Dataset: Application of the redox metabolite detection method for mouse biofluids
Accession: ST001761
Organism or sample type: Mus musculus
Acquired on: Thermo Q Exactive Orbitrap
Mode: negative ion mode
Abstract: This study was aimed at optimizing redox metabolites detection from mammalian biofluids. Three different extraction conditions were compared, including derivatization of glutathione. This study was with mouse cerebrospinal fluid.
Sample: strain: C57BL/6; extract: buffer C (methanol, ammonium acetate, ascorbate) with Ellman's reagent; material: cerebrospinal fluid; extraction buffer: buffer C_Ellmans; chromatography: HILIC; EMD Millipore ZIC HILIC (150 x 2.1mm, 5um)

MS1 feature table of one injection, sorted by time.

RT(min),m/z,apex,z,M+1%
5.48,87.887,3.3e5,-,-
5.48,265.154,2.6e5,-,-
5.48,594.993,2.5e5,-,-
5.48,398.965,2.5e5,-,-
5.48,233.987,2.5e5,-,-
5.48,220.184,2.0e5,-,-
5.48,531.956,1.9e5,-,-
5.48,339.208,1.8e5,-,-
5.48,295.000,1.8e5,-,-
5.48,278.002,1.7e5,-,-
5.48,261.979,1.7e5,-,-
5.48,277.015,1.6e5,-,-
5.48,245.987,1.4e5,-,-
5.48,383.056,1.4e5,-,-
5.48,661.138,1.3e5,-,-
5.48,381.991,1.3e5,-,-
5.50,311.176,3.0e5,-,-
5.50,319.011,1.1e5,-,-
5.51,364.999,1.3e6,1,15
5.51,416.957,6.1e5,1,15
5.51,227.207,6.1e5,1,14
5.51,276.023,5.4e5,-,-
5.51,233.035,4.4e5,-,-
5.51,283.271,3.5e5,1,15
5.51,269.045,2.9e5,-,-
5.51,253.223,2.7e5,1,19
5.51,391.042,2.6e5,-,-
5.51,382.974,2.5e5,-,-
5.51,256.242,2.4e5,-,-
5.51,289.044,2.4e5,-,-
5.51,241.223,2.2e5,-,-
5.51,279.239,2.1e5,-,-
5.51,286.926,2.0e5,-,-
5.51,282.258,1.8e5,-,-
5.51,230.987,1.6e5,-,-
5.51,233.160,1.4e5,-,-
5.51,293.183,1.3e5,-,-
5.51,297.054,1.3e5,-,-
5.51,288.924,1.2e5,-,-
5.51,343.975,1.1e5,-,-
5.51,291.981,1.1e5,-,-
5.53,94.984,2.2e6,-,-
5.53,153.994,1.5e5,-,-
5.55,277.020,1.4e5,-,-
5.56,281.260,9.3e5,1,24
5.56,147.035,5.6e5,-,-
5.56,154.008,3.8e5,-,-
5.56,99.012,3.4e5,-,-
5.56,256.246,3.3e5,-,-
5.56,279.243,2.1e5,-,-
5.56,166.060,1.4e5,-,-
5.56,122.029,1.2e5,-,-
5.56,226.006,1.1e5,-,-
5.58,275.990,2.7e6,-,-
5.58,273.987,2.6e6,1,13
5.58,110.995,2.6e6,-,-
5.58,122.995,2.5e6,1,8
5.58,261.003,2.3e6,1,10
5.58,303.986,2.2e6,1,10
5.58,178.999,1.6e6,-,-
5.58,138.025,1.5e6,-,-
5.58,276.999,1.3e6,-,-
5.58,149.000,1.2e6,-,-
5.58,155.006,1.1e6,-,-
5.58,812.952,1.1e6,1,39
5.58,261.990,1.1e6,-,-
5.58,196.986,1.1e6,-,-
5.58,200.025,1.0e6,-,-
5.58,184.968,9.7e5,-,-
5.58,135.976,9.6e5,-,-
5.58,232.982,9.1e5,-,-
5.58,227.014,8.0e5,-,-
5.58,155.998,7.8e5,-,-
5.58,416.963,7.6e5,1,19
5.58,154.969,7.6e5,-,-
5.58,87.888,7.2e5,-,-
5.58,214.000,6.7e5,-,-
5.58,193.015,6.4e5,-,-
5.58,242.991,6.4e5,-,-
5.58,321.998,6.2e5,-,-
5.58,98.747,5.8e5,-,-
5.58,87.887,5.6e5,-,-
5.58,205.994,5.2e5,-,-
5.58,151.986,4.7e5,-,-
5.58,458.926,4.2e5,-,-
5.58,278.007,3.8e5,-,-
5.58,325.196,3.7e5,1,24
5.58,230.991,3.4e5,-,-
5.58,233.991,2.8e5,-,-
5.58,220.186,2.7e5,-,-
5.58,277.987,2.6e5,-,-
5.58,244.983,2.5e5,-,-
5.58,204.986,2.5e5,-,-
5.58,126.973,2.4e5,-,-
5.58,216.987,2.4e5,-,-
5.58,261.983,2.2e5,-,-
5.58,259.978,2.1e5,-,-
5.58,379.021,2.1e5,-,-
5.58,217.995,2.1e5,-,-
5.58,245.991,2.0e5,-,-
5.58,130.092,2.0e5,-,-
5.58,175.017,1.9e5,-,-
5.58,292.976,1.9e5,-,-
5.58,228.987,1.9e5,-,-
5.58,216.003,1.9e5,-,-
5.58,185.975,1.6e5,-,-
5.58,396.949,1.5e5,-,-
5.58,87.999,1.4e5,-,-
5.58,381.985,1.2e5,-,-
5.58,301.023,1.2e5,-,-
5.58,73.032,1.2e5,-,-
5.58,264.170,1.2e5,-,-
5.58,278.994,1.1e5,-,-
5.60,595.001,3.0e5,-,-
5.60,339.213,2.2e5,-,-
5.60,531.962,2.2e5,-,-
5.60,365.990,1.2e5,-,-
5.60,661.147,1.2e5,-,-
5.61,227.210,5.7e5,-,-
5.61,834.934,2.5e5,1,29
5.61,269.257,1.6e5,-,-
5.61,273.016,1.4e5,-,-
5.61,237.133,1.2e5,-,-
5.61,625.974,1.2e5,-,-
5.61,284.278,1.1e5,-,-
5.63,228.020,1.3e6,1,16
5.63,289.048,5.1e5,1,9
5.63,288.052,1.3e5,-,-
5.63,594.005,1.0e5,-,-
5.63,281.258,8.8e5,-,-
5.66,187.048,1.8e6,-,-
5.66,143.112,7.3e5,-,-
5.66,137.109,5.6e5,-,-
5.66,186.052,5.5e5,-,-
5.66,115.080,3.9e5,-,-
5.66,311.180,3.4e5,-,-
5.66,175.031,2.0e5,-,-
5.66,129.096,1.8e5,-,-
5.66,343.980,1.7e5,-,-
5.66,171.108,1.5e5,-,-
5.66,241.028,1.4e5,-,-
5.66,145.019,1.1e5,-,-
5.68,101.028,1.8e5,-,-
5.71,219.183,1.5e6,-,-
5.71,129.060,1.3e5,-,-
5.73,153.998,7.5e5,-,-
5.73,197.988,6.6e5,-,-
5.73,307.012,3.2e5,-,-
5.73,152.990,3.1e5,-,-
5.73,191.021,2.9e5,-,-
5.73,229.988,2.8e5,-,-
5.73,169.993,2.1e5,-,-
5.73,255.233,1.2e5,-,-
5.73,154.020,1.2e5,-,-
5.75,257.969,3.9e5,-,-
5.76,395.024,2.4e6,-,-
5.76,258.008,2.1e6,-,-
5.76,257.980,1.4e6,-,-
5.76,395.044,1.2e6,-,-
5.76,394.938,1.2e6,-,-
5.76,258.004,1.1e6,1,11
5.76,233.044,8.9e5,-,-
5.76,309.000,8.0e5,-,-
5.76,281.265,7.3e5,-,-
5.76,307.020,6.8e5,-,-
5.76,154.012,6.6e5,-,-
5.76,198.007,4.7e5,-,-
5.76,258.025,4.0e5,-,-
5.76,289.054,3.7e5,-,-
5.76,306.982,3.7e5,-,-
5.76,196.990,3.7e5,-,-
5.76,260.995,3.6e5,-,-
5.76,154.009,3.3e5,-,-
5.76,398.982,2.4e5,-,-
5.76,138.997,2.2e5,-,-
5.76,307.027,2.1e5,-,-
5.76,306.972,1.8e5,-,-
5.76,396.939,1.7e5,-,-
5.76,364.985,1.3e5,-,-
5.78,274.010,8.8e5,-,-
5.78,265.157,2.4e5,-,-
5.78,588.018,2.1e5,-,-
5.78,153.995,1.9e5,-,-
5.78,233.164,1.4e5,-,-
5.78,222.990,1.3e5,-,-
5.80,275.024,1.0e6,-,-
5.80,395.034,2.4e5,-,-
5.80,395.101,2.4e5,-,-
5.80,395.070,1.3e5,-,-
5.80,394.884,1.1e5,3,67
5.80,169.997,2.1e6,-,-
5.80,255.243,1.2e6,-,-
5.80,94.984,1.2e6,-,-
5.80,391.048,5.2e5,-,-
5.80,258.012,3.9e5,-,-
5.80,394.919,3.5e5,1,20
5.80,230.019,3.2e5,-,-
5.80,394.864,2.1e5,-,-
5.80,129.095,1.9e5,-,-
5.80,288.051,1.9e5,-,-
